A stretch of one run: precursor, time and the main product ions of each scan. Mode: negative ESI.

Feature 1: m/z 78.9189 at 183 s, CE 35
(78.9186 100)
(78.9587 2)

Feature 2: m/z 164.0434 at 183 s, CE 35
(92.0584 100)
(41.9982 4)

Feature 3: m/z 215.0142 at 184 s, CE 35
(59.0136 100)
(116.9281 15)
(114.9360 13)
(116.9340 7)
(125.9000 4)
(96.9597 4)
(98.1155 4)

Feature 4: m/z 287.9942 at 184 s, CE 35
(59.0135 100)

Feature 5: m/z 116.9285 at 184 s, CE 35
(99.9255 100)
(116.9282 53)

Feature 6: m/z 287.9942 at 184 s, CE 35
(59.0136 100)
(60.0169 12)

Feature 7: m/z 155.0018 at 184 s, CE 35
(59.0136 100)

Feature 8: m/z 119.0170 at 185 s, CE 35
(59.0136 100)

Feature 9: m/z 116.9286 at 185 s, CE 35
(100.9256 100)
(59.0135 7)

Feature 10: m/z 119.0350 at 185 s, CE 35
(59.0136 100)

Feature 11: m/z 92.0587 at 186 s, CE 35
(59.0136 100)
(65.0142 8)

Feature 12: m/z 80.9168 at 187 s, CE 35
(80.9165 100)

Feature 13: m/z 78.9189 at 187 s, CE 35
(78.9186 100)
(78.9587 1)

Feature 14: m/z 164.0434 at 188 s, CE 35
(92.0584 100)

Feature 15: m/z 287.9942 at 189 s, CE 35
(59.0135 100)
(143.9516 4)

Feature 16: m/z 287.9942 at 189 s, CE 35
(59.0135 100)
(60.0169 13)

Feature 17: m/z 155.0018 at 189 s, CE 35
(59.0136 100)

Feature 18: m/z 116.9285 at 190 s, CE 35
(99.9255 100)
(116.9282 54)

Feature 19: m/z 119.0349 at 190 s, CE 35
(59.0136 100)

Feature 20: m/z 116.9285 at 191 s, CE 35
(100.9257 100)
(59.0136 7)

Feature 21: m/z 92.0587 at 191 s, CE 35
(59.0136 100)

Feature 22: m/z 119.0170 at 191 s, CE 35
(59.0136 100)

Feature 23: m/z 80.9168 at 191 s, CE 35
(80.9166 100)

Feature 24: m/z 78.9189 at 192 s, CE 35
(78.9186 100)

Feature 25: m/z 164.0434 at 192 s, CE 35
(92.0584 100)

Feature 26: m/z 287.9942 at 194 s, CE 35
(59.0136 100)
(143.9517 4)

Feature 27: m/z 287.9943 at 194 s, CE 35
(59.0136 100)
(60.0169 13)

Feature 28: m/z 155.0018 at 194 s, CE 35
(59.0135 100)

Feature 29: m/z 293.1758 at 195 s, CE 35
(221.1542 100)
(193.1594 61)
(220.1464 55)
(236.1050 53)
(136.0890 46)
(192.1151 27)
(96.9598 18)
(71.0136 17)
(293.1763 12)
(249.1856 11)
(177.0917 8)
(205.1230 6)

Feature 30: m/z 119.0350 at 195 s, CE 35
(59.0136 100)

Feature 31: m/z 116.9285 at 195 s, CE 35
(99.9255 100)
(116.9282 52)

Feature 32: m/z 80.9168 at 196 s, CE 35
(80.9166 100)

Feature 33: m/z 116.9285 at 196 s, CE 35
(100.9257 100)
(59.0136 7)

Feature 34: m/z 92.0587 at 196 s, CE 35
(59.0136 100)
(65.0143 5)

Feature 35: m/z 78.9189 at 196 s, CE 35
(78.9186 100)
(78.9588 1)

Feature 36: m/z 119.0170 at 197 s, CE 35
(59.0136 100)

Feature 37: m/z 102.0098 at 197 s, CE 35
(41.9982 100)
(59.0136 6)

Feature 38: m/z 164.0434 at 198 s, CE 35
(92.0584 100)

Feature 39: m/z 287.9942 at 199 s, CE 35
(59.0136 100)

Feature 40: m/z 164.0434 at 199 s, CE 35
(93.0618 100)
(74.9905 55)
(149.0092 52)
(92.0585 34)
(93.0011 27)
(121.0292 23)
(91.0219 14)
(92.0265 6)
(93.0344 5)

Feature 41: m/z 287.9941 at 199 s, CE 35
(59.0135 100)
(60.0169 12)

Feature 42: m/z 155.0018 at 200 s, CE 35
(59.0136 100)

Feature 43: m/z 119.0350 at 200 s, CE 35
(59.0136 100)

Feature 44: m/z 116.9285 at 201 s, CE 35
(99.9255 100)
(116.9282 55)

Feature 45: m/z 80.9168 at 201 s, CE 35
(80.9166 100)

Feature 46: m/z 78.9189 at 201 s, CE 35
(78.9186 100)
(78.9587 1)

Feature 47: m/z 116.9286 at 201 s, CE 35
(100.9257 100)
(59.0136 8)

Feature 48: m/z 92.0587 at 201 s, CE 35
(59.0136 100)
(65.0142 5)

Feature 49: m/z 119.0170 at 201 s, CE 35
(59.0136 100)

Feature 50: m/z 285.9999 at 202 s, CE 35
(59.0136 100)

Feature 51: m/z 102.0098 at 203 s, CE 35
(41.9982 100)
(59.0136 6)

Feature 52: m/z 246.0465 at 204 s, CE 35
(92.0584 100)
(59.0136 31)
(143.9517 16)
(164.0431 13)
(83.9306 11)
(123.9017 9)
(203.9728 6)
(61.9881 5)

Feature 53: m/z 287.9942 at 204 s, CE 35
(59.0136 100)

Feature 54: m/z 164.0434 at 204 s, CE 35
(92.0584 100)

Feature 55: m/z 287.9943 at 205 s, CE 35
(59.0136 100)
(60.0169 12)

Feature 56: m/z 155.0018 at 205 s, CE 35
(59.0136 100)

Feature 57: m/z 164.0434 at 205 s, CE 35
(93.0618 100)
(149.0093 53)
(74.9905 46)
(92.0585 38)
(93.0011 26)
(91.0219 14)
(121.0293 14)
(92.0265 6)

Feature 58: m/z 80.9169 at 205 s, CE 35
(80.9166 100)
(50.7281 2)
(57.2128 1)
(47.3958 1)
(77.4496 1)

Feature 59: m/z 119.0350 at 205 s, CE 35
(59.0136 100)

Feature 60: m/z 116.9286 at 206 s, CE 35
(99.9255 100)
(116.9283 54)

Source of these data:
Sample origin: Homo sapiens
Mass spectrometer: Thermo Orbitrap Fusion Lumos Tribrid
Preparation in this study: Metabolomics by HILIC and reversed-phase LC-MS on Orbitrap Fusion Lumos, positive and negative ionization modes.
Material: CAR-T cells
Method: HILIC negative mode
Treatment: rapamycin (mTOR inhibitor)
Health: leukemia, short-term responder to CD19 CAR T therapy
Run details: outcome: Short term responders
Title: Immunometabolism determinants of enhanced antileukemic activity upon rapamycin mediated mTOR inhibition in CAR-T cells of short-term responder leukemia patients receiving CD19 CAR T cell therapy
